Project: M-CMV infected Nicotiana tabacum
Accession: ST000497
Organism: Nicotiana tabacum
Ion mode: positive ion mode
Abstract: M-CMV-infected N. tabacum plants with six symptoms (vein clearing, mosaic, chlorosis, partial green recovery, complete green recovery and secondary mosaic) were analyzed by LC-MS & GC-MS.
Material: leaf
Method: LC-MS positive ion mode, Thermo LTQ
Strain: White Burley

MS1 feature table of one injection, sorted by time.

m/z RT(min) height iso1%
677.6 5.27 1.9e4 -
839.8 5.27 1.6e4 -
800.7 5.27 1.6e4 -
262.1 5.27 3.1e4 -
122.1 5.27 2.3e4 -
665.1 5.27 1.9e4 -
978.6 5.27 1.9e4 -
673.7 5.28 5.2e4 56
723.7 5.28 1.7e4 -
764.5 5.28 1.6e4 -
675.4 5.29 8.6e4 -
389.4 5.29 2.3e4 -
831.9 5.29 1.9e4 -
355.2 5.29 8.3e4 -
384.2 5.29 8.1e4 -
699.4 5.29 3.2e4 -
961.7 5.29 3.0e4 49
666.2 5.29 2.8e4 -
885.6 5.29 2.1e4 -
230.1 5.29 1.6e4 -
827.9 5.29 1.6e4 -
929.8 5.30 6.0e4 -
700.3 5.30 5.8e4 -
697.0 5.30 5.2e4 -
334.3 5.30 3.4e4 -
853.4 5.30 2.8e4 -
880.1 5.30 2.5e4 -
642.8 5.30 2.3e4 -
643.6 5.30 2.1e4 -
213.2 5.30 1.9e4 -
810.9 5.30 1.6e4 -
526.7 5.31 5.3e4 47
942.7 5.31 2.2e4 39
996.8 5.31 2.0e4 71
277.4 5.31 7.9e4 -
317.4 5.31 6.8e4 -
327.3 5.31 5.4e4 -
372.2 5.31 4.0e4 -
743.5 5.31 3.7e4 -
616.0 5.31 3.3e4 -
